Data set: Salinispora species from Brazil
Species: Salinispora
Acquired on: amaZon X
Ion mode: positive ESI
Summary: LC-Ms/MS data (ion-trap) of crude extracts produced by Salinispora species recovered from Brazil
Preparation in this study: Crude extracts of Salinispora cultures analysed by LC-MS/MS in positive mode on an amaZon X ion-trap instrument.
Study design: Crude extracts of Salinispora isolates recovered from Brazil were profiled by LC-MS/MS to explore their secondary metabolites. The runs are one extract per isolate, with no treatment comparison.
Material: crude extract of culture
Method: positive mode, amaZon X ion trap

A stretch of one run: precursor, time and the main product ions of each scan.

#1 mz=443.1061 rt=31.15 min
227.1795 (97), 245.0853 (44), 260.8355 (62), 267.0541 (32), 270.1798 (64), 280.0848 (23), 285.9889 (14), 289.1477 (24), 305.9985 (21), 306.1406 (9), 311.1483 (100), 316.1791 (13), 329.0847 (15), 331.0439 (78), 331.2516 (9), 332.1792 (62), 349.2087 (13), 355.1741 (6), 359.0232 (68), 360.1166 (58), 368.1490 (65), 406.2034 (41), 408.3666 (53), 414.1740 (97), 415.0250 (59), 415.2363 (15), 433.1488 (60)

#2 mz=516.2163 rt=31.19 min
273.1323 (5), 276.1600 (6), 287.0887 (3), 303.0142 (12), 317.0274 (5), 318.1218 (4), 319.1368 (73), 320.1197 (12), 333.1323 (100), 334.1277 (9), 347.1855 (8), 349.1769 (5), 366.1494 (3), 455.2603 (13), 455.7557 (7), 475.2964 (7), 497.2140 (8), 498.3142 (7), 506.7878 (3), 507.2833 (12), 507.7529 (6)

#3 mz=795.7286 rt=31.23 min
745.3845 (5), 763.3973 (100), 763.5684 (19), 764.3518 (29)

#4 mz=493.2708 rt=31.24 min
255.1137 (15), 269.1031 (16), 297.1029 (74), 307.2079 (6), 311.1416 (100), 325.1584 (4), 433.1984 (6), 457.2606 (4), 458.1600 (4), 475.1885 (6), 483.7313 (3)

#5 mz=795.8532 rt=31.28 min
703.3508 (3), 763.3998 (100), 763.5656 (16), 764.3851 (48)

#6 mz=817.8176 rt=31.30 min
332.1307 (9), 376.1782 (6), 404.2607 (4), 432.2834 (8), 464.2730 (16), 515.2100 (8), 516.2212 (4), 612.2706 (5), 671.3428 (6), 672.3437 (20), 673.3613 (16), 681.3562 (11), 686.3384 (6), 704.3519 (32), 705.3896 (14), 713.4016 (7), 725.3835 (33), 726.3860 (20), 741.3791 (38), 742.3939 (17), 757.3958 (31), 758.4180 (19), 773.4091 (19), 774.4101 (8), 785.3800 (100), 785.5378 (13), 786.3718 (40), 799.3738 (7)

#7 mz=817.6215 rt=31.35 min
372.2165 (8), 376.1241 (9), 404.2512 (8), 432.2511 (13), 464.2982 (13), 515.2760 (11), 543.2314 (4), 557.2686 (4), 612.3231 (8), 645.3757 (4), 672.3248 (22), 673.3380 (11), 681.3854 (9), 682.3827 (6), 704.3495 (29), 705.3740 (11), 713.4019 (5), 725.3873 (39), 726.3919 (12), 741.4078 (26), 742.3742 (13), 757.3864 (29), 758.3781 (5), 773.3710 (36), 774.4138 (8), 785.3943 (100), 785.5603 (6), 786.3541 (28)

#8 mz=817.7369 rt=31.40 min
332.0711 (7), 333.0897 (4), 372.1959 (7), 376.0720 (8), 404.2798 (10), 432.2223 (5), 464.2553 (7), 515.2404 (4), 612.3052 (5), 645.3322 (5), 672.2902 (21), 673.3446 (10), 674.2684 (5), 681.2969 (5), 682.3578 (7), 704.3544 (34), 705.3322 (9), 713.4165 (7), 725.3824 (32), 726.3541 (20), 741.3561 (29), 742.4323 (13), 757.3848 (28), 758.3953 (10), 773.3906 (26), 774.3920 (7), 785.3817 (100), 786.3524 (46)

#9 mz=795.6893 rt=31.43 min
703.3823 (4), 745.4422 (3), 763.4119 (100), 763.5878 (14), 764.3588 (17)

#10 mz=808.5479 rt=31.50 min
690.2990 (5), 691.2831 (5), 692.3364 (6), 718.2880 (32), 719.2852 (16), 720.3041 (4), 750.2947 (100), 750.4777 (8), 751.2643 (44), 752.2952 (4), 758.3052 (6), 776.3201 (15), 777.2506 (5), 790.3240 (22), 791.3546 (10)

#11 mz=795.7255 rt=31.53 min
703.4023 (3), 746.3950 (4), 763.4158 (100), 763.5815 (13), 764.3532 (27)

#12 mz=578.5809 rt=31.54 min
213.0184 (7), 219.1499 (35), 220.0076 (48), 229.0740 (16), 231.1125 (33), 232.1350 (9), 246.0382 (7), 247.1305 (23), 269.1381 (11), 305.1069 (8), 312.0762 (34), 313.2423 (11), 323.1789 (20), 325.1317 (10), 340.1685 (39), 341.2057 (51), 350.1296 (16), 359.2257 (57), 360.2153 (10), 380.0546 (11), 386.1501 (16), 387.1031 (7), 398.0948 (18), 478.1934 (9), 496.3053 (17), 542.2468 (17), 560.2572 (100), 561.2389 (22)

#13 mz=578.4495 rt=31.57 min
203.0462 (16), 213.1184 (7), 219.1138 (44), 219.9982 (42), 229.0591 (14), 231.0936 (15), 237.1506 (15), 239.1074 (9), 247.1750 (7), 261.1491 (8), 281.1636 (11), 301.1194 (17), 312.0508 (17), 322.1001 (8), 323.2071 (26), 340.0706 (22), 341.1741 (40), 350.0290 (13), 359.1613 (42), 368.0742 (9), 386.1040 (21), 478.1730 (16), 496.2551 (9), 502.2617 (8), 525.5762 (7), 542.2527 (12), 560.2462 (100), 561.2477 (11)

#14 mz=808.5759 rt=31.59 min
404.1061 (4), 507.1407 (4), 658.2686 (4), 665.3062 (7), 691.3055 (8), 718.3013 (42), 719.2868 (18), 730.3719 (4), 750.3331 (100), 750.5068 (4), 751.2822 (61), 751.4639 (5), 752.2128 (3), 758.2753 (6), 759.3923 (4), 761.2744 (3), 776.2791 (12), 777.3578 (4), 790.3241 (26), 791.3436 (10)

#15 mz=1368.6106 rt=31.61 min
457.0236 (100), 566.3668 (19), 662.3932 (27), 766.2988 (6), 1054.3306 (5), 1134.3962 (12), 1307.3992 (4), 1335.3988 (35), 1338.6172 (28), 1343.5236 (36), 1349.5530 (17)

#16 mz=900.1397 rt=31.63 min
308.1171 (30), 410.0855 (29), 448.2476 (58), 484.1797 (35), 491.3053 (29), 506.1003 (65), 574.3986 (32), 597.1164 (26), 623.2592 (29), 641.1853 (25), 644.2425 (49), 674.2628 (34), 697.1656 (25), 722.4312 (53), 727.3370 (39), 751.2280 (31), 770.3784 (30), 773.3360 (31), 823.2759 (36), 832.8379 (25), 840.3752 (40), 842.2119 (31), 846.2788 (39), 863.3178 (47), 864.3484 (28), 867.3188 (26), 881.3655 (98), 882.4536 (100)

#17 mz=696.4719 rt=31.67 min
253.1007 (8), 288.0569 (15), 289.0227 (8), 301.0864 (21), 316.0947 (11), 329.1992 (16), 370.0923 (13), 392.0897 (48), 398.0759 (27), 408.1012 (72), 410.1012 (82), 426.0857 (17), 454.0062 (11), 478.2975 (9), 514.2242 (12), 532.2019 (13), 542.2182 (10), 554.1937 (18), 560.2325 (8), 564.1766 (9), 574.2839 (9), 582.2466 (50), 600.2380 (70), 618.2468 (100), 636.2159 (24), 637.2467 (9), 664.2874 (16), 678.2703 (30)

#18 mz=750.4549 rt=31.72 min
354.0257 (13), 403.1490 (4), 461.1922 (4), 520.1105 (4), 578.1683 (11), 604.2145 (3), 658.2449 (3), 690.2262 (100), 690.4056 (8), 691.2295 (27), 732.2629 (3)

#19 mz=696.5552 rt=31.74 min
227.0891 (10), 299.0672 (9), 301.0523 (14), 329.2046 (12), 370.0860 (15), 382.1687 (9), 390.0907 (17), 392.1210 (55), 398.0903 (29), 408.1058 (41), 410.1244 (77), 436.1242 (10), 478.1546 (10), 514.2001 (14), 532.1093 (10), 542.1884 (12), 560.2013 (13), 564.2132 (16), 572.2416 (11), 582.2432 (44), 600.2347 (69), 618.2313 (100), 619.2313 (12), 636.2596 (27), 660.2560 (22), 663.2476 (11), 664.3314 (14), 678.2572 (27)

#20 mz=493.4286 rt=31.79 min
265.1088 (5), 269.1175 (15), 293.1400 (5), 297.1071 (12), 311.1440 (100), 325.1478 (18), 476.2337 (4)

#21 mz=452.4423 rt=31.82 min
321.1031 (10), 364.0674 (100), 365.0627 (18), 409.1342 (13), 410.1215 (4)

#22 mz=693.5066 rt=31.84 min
362.8672 (10), 368.0234 (11), 392.1358 (13), 433.2738 (10), 435.4397 (19), 467.1220 (13), 503.1202 (10), 505.1689 (13), 510.3370 (13), 513.1428 (10), 595.1554 (11), 602.1600 (28), 633.1182 (12), 634.2177 (46), 635.2303 (17), 651.2428 (15), 652.8674 (12), 657.3950 (12), 660.2679 (19), 661.1608 (50), 662.2285 (100), 669.3459 (14), 672.6866 (21), 675.2700 (39), 676.2415 (56), 677.2660 (15), 683.7961 (19), 685.0871 (11)

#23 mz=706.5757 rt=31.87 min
323.0610 (4), 429.2272 (5), 430.2539 (5), 434.1724 (6), 444.1269 (4), 448.1404 (3), 476.1468 (8), 488.1652 (6), 516.1909 (5), 526.1874 (9), 534.1454 (12), 544.1922 (4), 560.2179 (4), 588.2759 (3), 596.2688 (11), 614.2492 (28), 615.2672 (4), 628.2594 (29), 629.2960 (7), 646.2757 (49), 647.2827 (10), 648.2024 (4), 670.2918 (5), 674.2727 (12), 688.2486 (100), 689.2518 (28)

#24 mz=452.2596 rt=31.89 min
321.1285 (12), 322.1172 (4), 364.1028 (100), 365.1183 (20), 409.0979 (13), 410.0836 (4)

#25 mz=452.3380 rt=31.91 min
321.1116 (9), 322.0215 (3), 364.0620 (100), 365.1037 (22), 409.1381 (16), 410.1611 (3)

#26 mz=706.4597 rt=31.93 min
324.0684 (7), 325.1654 (6), 397.1671 (4), 404.1221 (4), 430.1093 (6), 431.2162 (4), 432.0874 (7), 476.1767 (13), 488.1698 (14), 516.1796 (10), 523.1539 (6), 525.1721 (6), 526.1934 (4), 534.1975 (20), 535.2661 (4), 550.2367 (4), 582.3184 (4), 588.2465 (6), 596.2238 (14), 614.2307 (34), 628.2491 (28), 629.2801 (14), 646.2747 (58), 647.2504 (6), 648.2897 (5), 674.2461 (14), 688.2768 (100), 689.2627 (20)

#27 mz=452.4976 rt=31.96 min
317.1628 (5), 321.1013 (15), 322.0890 (3), 364.0689 (100), 365.0674 (26), 409.1419 (17)

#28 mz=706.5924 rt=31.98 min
326.0417 (7), 327.1550 (3), 385.1068 (5), 388.1872 (3), 430.0926 (5), 431.2274 (4), 448.0775 (4), 476.1221 (11), 488.1760 (5), 489.2736 (6), 517.2975 (4), 534.2190 (20), 586.2786 (7), 596.2932 (11), 610.3250 (4), 614.2563 (25), 615.2668 (7), 628.2570 (34), 629.2964 (11), 630.2412 (5), 646.2723 (46), 647.2909 (7), 648.3015 (6), 670.3604 (4), 674.2358 (9), 688.2459 (100), 688.4141 (3), 689.2733 (31)

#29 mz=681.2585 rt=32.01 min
288.9922 (49), 299.0945 (30), 305.9921 (30), 337.1794 (38), 437.1486 (34), 457.7734 (32), 461.1800 (35), 492.2422 (29), 524.7424 (26), 530.1505 (51), 541.1954 (24), 552.0883 (28), 565.1178 (42), 587.3048 (38), 592.3489 (32), 593.2144 (29), 594.2822 (28), 604.3019 (27), 612.7422 (22), 621.1652 (59), 637.3493 (29), 644.4734 (45), 648.2393 (33), 650.7134 (37), 656.3049 (27), 662.2664 (99), 662.4708 (32), 663.2371 (100)

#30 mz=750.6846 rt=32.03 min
408.0469 (3), 478.1657 (4), 492.1794 (3), 520.1750 (8), 578.2062 (21), 604.2705 (8), 606.2335 (3), 630.2839 (7), 632.1813 (9), 633.2607 (6), 658.2786 (7), 659.2427 (4), 664.2593 (6), 690.2778 (100), 691.2726 (34), 692.2909 (17), 718.2332 (8), 721.1469 (4), 732.3000 (6)

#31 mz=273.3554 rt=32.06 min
255.1796 (100)

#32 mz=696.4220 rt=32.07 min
288.0331 (9), 301.0698 (27), 364.1182 (6), 370.0927 (9), 392.1092 (66), 398.0934 (26), 408.0570 (21), 410.1082 (100), 460.1180 (9), 476.0987 (7), 514.1849 (6), 524.0894 (7), 532.1038 (9), 544.1971 (7), 578.2006 (15), 582.2285 (16), 600.2081 (40), 608.2046 (10), 618.2170 (92), 619.3323 (6), 636.2570 (55), 637.3032 (7), 660.2501 (10), 662.2834 (9), 663.2899 (23), 677.4236 (9), 678.2053 (25), 679.2698 (8)

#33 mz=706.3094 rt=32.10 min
324.0172 (5), 325.0884 (4), 360.1682 (5), 430.1406 (4), 476.2073 (9), 516.2069 (11), 526.2513 (4), 534.1981 (12), 562.2368 (5), 563.2616 (5), 568.2598 (4), 596.2230 (9), 614.2573 (24), 615.2842 (4), 628.2993 (35), 629.2473 (7), 644.2396 (5), 645.2659 (72), 646.2664 (70), 647.2598 (5), 648.2038 (5), 670.3166 (8), 674.2736 (10), 687.3505 (7), 688.2840 (100), 689.2941 (5), 696.3628 (5), 699.2117 (4)

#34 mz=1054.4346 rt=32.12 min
327.2754 (18), 477.8672 (21), 518.2134 (20), 522.2111 (33), 568.2325 (25), 578.1794 (29), 582.3105 (38), 614.2424 (40), 635.1179 (25), 644.1494 (32), 660.2260 (41), 664.2887 (28), 786.2750 (26), 829.3365 (30), 843.3687 (20), 885.1810 (37), 903.3393 (19), 909.3688 (20), 938.9937 (37), 948.8065 (58), 950.3176 (22), 973.3722 (18), 993.5129 (20), 1006.3981 (36), 1020.4955 (19), 1022.4006 (24), 1029.8107 (43), 1036.4336 (100)

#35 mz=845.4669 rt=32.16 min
345.9918 (15), 362.9919 (17), 475.0240 (16), 562.0842 (26), 584.3365 (14), 590.1196 (22), 600.1498 (21), 619.3057 (14), 624.3060 (20), 634.2437 (14), 635.2439 (15), 646.2411 (16), 696.1799 (16), 697.1815 (14), 698.2764 (15), 725.2454 (13), 785.3281 (18), 786.2462 (28), 791.2536 (15), 798.5872 (16), 809.4254 (46), 812.2806 (21), 813.2402 (48), 814.3044 (22), 827.3795 (100), 828.4127 (14), 836.4355 (18), 838.7437 (22)

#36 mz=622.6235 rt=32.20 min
209.0139 (4), 272.0309 (5), 273.0780 (11), 275.0474 (6), 290.0432 (23), 294.1154 (4), 326.1639 (6), 330.1726 (15), 344.0970 (4), 348.1395 (5), 368.0602 (6), 370.0685 (8), 394.1300 (24), 395.1426 (5), 412.1129 (10), 440.1232 (11), 482.1786 (18), 496.1949 (12), 498.1823 (10), 500.2214 (12), 521.2529 (6), 539.1959 (5), 568.2448 (14), 586.2503 (100), 586.4415 (5), 587.2430 (19), 604.2599 (58), 605.2689 (8)

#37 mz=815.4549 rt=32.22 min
267.0862 (32), 274.1170 (37), 368.0547 (31), 397.0547 (33), 414.1706 (37), 488.1836 (63), 510.3360 (39), 567.9922 (42), 575.3359 (41), 622.3698 (32), 653.8052 (31), 679.7438 (64), 694.3960 (69), 719.8070 (44), 723.3896 (42), 724.2515 (34), 742.2772 (31), 755.2613 (38), 756.2865 (57), 778.6335 (46), 779.0121 (50), 779.2034 (50), 782.3203 (41), 783.3445 (37), 797.3434 (100), 797.7097 (40), 798.2636 (53), 805.9136 (68)

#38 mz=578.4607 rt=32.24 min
219.1004 (37), 220.0314 (38), 231.0856 (31), 241.0857 (12), 247.1367 (9), 259.0742 (8), 265.1477 (6), 283.1748 (11), 285.1264 (7), 298.1072 (7), 300.0403 (9), 305.1812 (9), 312.0665 (16), 323.1885 (24), 324.0580 (8), 340.0916 (21), 341.1896 (25), 350.1233 (22), 359.1898 (21), 386.1083 (21), 398.1324 (10), 478.1759 (6), 502.2422 (9), 503.3107 (6), 542.2196 (9), 559.2505 (9), 560.2675 (100), 561.2592 (20)

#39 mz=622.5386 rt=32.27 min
272.0747 (4), 273.0700 (6), 274.0681 (8), 275.0058 (4), 290.0119 (16), 315.1393 (4), 330.2322 (8), 352.0750 (5), 354.0908 (5), 364.1237 (5), 394.1206 (16), 412.1273 (13), 440.1731 (12), 452.1953 (4), 482.2067 (14), 496.1198 (11), 498.1699 (14), 500.1918 (10), 503.1914 (6), 521.1958 (9), 542.2372 (5), 568.2358 (9), 569.2051 (6), 586.2480 (100), 587.2501 (9), 603.3815 (5), 604.2572 (56), 605.1777 (7)

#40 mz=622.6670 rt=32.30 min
209.0042 (6), 256.9818 (8), 273.0345 (9), 275.1204 (7), 283.0425 (5), 290.0640 (11), 295.1036 (5), 316.0847 (5), 330.2151 (7), 356.1044 (9), 363.1091 (6), 365.9892 (5), 394.1400 (22), 395.1298 (8), 412.1087 (11), 440.1457 (9), 482.1866 (12), 496.1594 (15), 498.1942 (9), 503.2272 (5), 521.2271 (5), 539.2646 (6), 568.2360 (18), 586.2216 (100), 586.3884 (5), 587.2919 (17), 604.2368 (66), 605.2517 (11)

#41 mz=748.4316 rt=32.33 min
311.0289 (5), 391.0570 (14), 404.0792 (5), 418.0787 (15), 420.0501 (6), 434.1201 (27), 462.0800 (29), 464.1382 (6), 487.0606 (5), 504.1358 (23), 505.1790 (19), 506.1745 (9), 548.1782 (16), 574.1420 (12), 576.1504 (19), 602.2034 (34), 603.2106 (14), 606.2802 (5), 634.1752 (14), 635.2067 (6), 656.2077 (6), 662.1995 (100), 663.1874 (14), 664.1799 (14), 670.2040 (5), 688.2563 (68), 689.2806 (16), 730.2242 (6)

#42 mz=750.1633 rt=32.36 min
434.1300 (9), 462.1387 (7), 463.1071 (11), 492.1183 (11), 505.1564 (17), 506.1602 (12), 520.1071 (11), 521.3385 (8), 548.1898 (11), 549.1877 (13), 575.1744 (7), 577.1586 (9), 578.1611 (26), 602.1786 (7), 603.1955 (31), 604.2430 (9), 630.2227 (8), 632.2397 (15), 635.2006 (11), 658.2635 (7), 662.2257 (11), 663.2164 (76), 664.2086 (27), 665.1523 (8), 689.2394 (55), 690.2678 (100), 691.2382 (17), 692.2595 (14)

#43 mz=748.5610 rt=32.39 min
391.0644 (9), 392.0984 (15), 418.0309 (17), 419.0625 (11), 420.0752 (12), 434.1086 (37), 435.0933 (7), 462.0693 (45), 463.0643 (10), 487.2023 (7), 503.2410 (10), 504.1278 (22), 505.0792 (19), 542.1841 (9), 548.2056 (18), 574.1108 (14), 576.1670 (12), 602.1748 (38), 603.2308 (10), 604.1647 (11), 634.2209 (21), 656.2373 (10), 662.1984 (100), 663.1873 (20), 664.1774 (17), 665.1898 (8), 688.2452 (83), 689.2471 (24)

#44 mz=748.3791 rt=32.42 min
310.9920 (7), 390.0772 (5), 391.1005 (10), 392.1005 (4), 418.0345 (10), 419.0624 (8), 420.0819 (13), 422.1000 (5), 434.1012 (26), 435.1293 (6), 462.0839 (29), 487.1330 (4), 504.1955 (21), 505.1600 (20), 506.1599 (14), 548.2017 (21), 574.1926 (23), 576.1582 (14), 602.1395 (51), 603.1799 (9), 604.2111 (8), 634.2354 (11), 656.2354 (5), 662.1968 (100), 663.2034 (16), 664.2364 (11), 688.2198 (75), 689.2653 (16)

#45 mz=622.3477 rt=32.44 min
203.0899 (4), 257.0495 (5), 258.9844 (4), 272.0648 (5), 274.0889 (7), 290.0179 (18), 295.1121 (4), 313.1669 (4), 330.2493 (7), 344.0729 (4), 356.1139 (4), 393.1017 (4), 394.1052 (19), 395.1506 (4), 412.1610 (12), 440.1661 (8), 480.1989 (5), 482.1755 (13), 496.1781 (7), 498.1675 (9), 500.1683 (7), 521.2205 (6), 539.2090 (4), 568.2387 (8), 586.2828 (100), 587.3085 (6), 603.3428 (6), 604.2407 (56)

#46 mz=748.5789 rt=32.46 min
313.0505 (6), 354.0325 (5), 391.0902 (12), 392.0876 (8), 418.0866 (8), 419.0579 (10), 434.1162 (32), 435.1395 (7), 462.0621 (30), 463.1006 (9), 464.1006 (7), 504.1403 (24), 505.1494 (38), 506.1741 (6), 530.1754 (7), 542.1864 (6), 548.1784 (28), 549.1914 (8), 574.1863 (19), 576.1338 (22), 602.1743 (36), 603.1663 (14), 634.1697 (19), 662.1899 (100), 663.1947 (20), 664.2014 (13), 688.2410 (87), 689.2518 (19)

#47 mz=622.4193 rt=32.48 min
257.0826 (6), 271.9991 (12), 273.0720 (5), 274.0648 (10), 275.0051 (9), 290.0238 (20), 312.2081 (4), 315.1640 (4), 330.2013 (7), 344.0779 (5), 356.1220 (5), 393.1173 (4), 394.1323 (23), 412.1608 (18), 440.1715 (15), 482.1955 (14), 496.1483 (14), 498.1859 (6), 500.1932 (12), 503.2077 (9), 550.2587 (4), 568.2369 (8), 569.2027 (7), 586.2346 (100), 587.2354 (5), 603.2938 (22), 604.2512 (71), 605.2478 (5)

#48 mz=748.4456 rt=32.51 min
391.0849 (11), 418.0840 (15), 419.0687 (11), 420.0496 (6), 434.0811 (36), 435.0668 (6), 462.1278 (23), 463.0833 (12), 464.0549 (7), 504.1497 (19), 505.1405 (21), 506.1951 (8), 530.1363 (5), 548.1489 (32), 574.1765 (27), 576.1677 (17), 577.1019 (7), 602.1866 (55), 603.1783 (14), 634.2067 (19), 656.1869 (10), 662.2042 (100), 663.1641 (20), 664.1843 (11), 665.2258 (6), 688.2538 (84), 689.2162 (14), 719.3378 (6)

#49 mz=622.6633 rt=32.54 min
231.1012 (7), 273.0146 (13), 290.0143 (32), 298.0622 (11), 324.0020 (6), 330.2109 (21), 331.1897 (7), 353.1168 (6), 356.1683 (9), 394.1148 (29), 408.1392 (7), 412.1971 (15), 440.1501 (19), 478.1269 (6), 482.1850 (26), 496.1811 (24), 498.1439 (20), 500.2188 (9), 503.1955 (12), 504.2191 (6), 521.2275 (11), 568.2645 (20), 569.2953 (6), 586.2979 (100), 587.2522 (26), 604.2283 (83), 604.4269 (13), 605.2601 (16)

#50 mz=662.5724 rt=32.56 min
248.1074 (4), 297.0522 (13), 318.2021 (37), 318.3503 (4), 346.2156 (5), 388.2181 (31), 465.0984 (100), 466.1391 (22), 488.1625 (7), 505.1414 (4), 516.2527 (3), 523.1500 (97), 524.1287 (11), 546.2081 (21), 547.1758 (6), 551.3813 (4), 584.2213 (4), 602.2883 (3), 604.2302 (56), 605.2449 (7), 619.2527 (4), 624.2424 (4), 643.2457 (7), 644.2755 (37), 645.2595 (8)

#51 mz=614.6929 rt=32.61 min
203.0262 (13), 215.1107 (11), 220.0449 (60), 233.0841 (7), 253.1661 (6), 285.1851 (11), 289.1610 (25), 305.1525 (6), 341.2059 (30), 342.1750 (11), 343.1553 (5), 359.2096 (71), 360.2899 (11), 377.2251 (100), 378.1783 (19), 382.1066 (15), 410.1477 (24), 411.0798 (7), 428.1397 (5), 490.2332 (19), 491.2745 (7), 542.2518 (11), 560.3032 (22), 578.2748 (74), 579.2106 (8), 596.2853 (88), 596.4614 (7), 597.2758 (24)
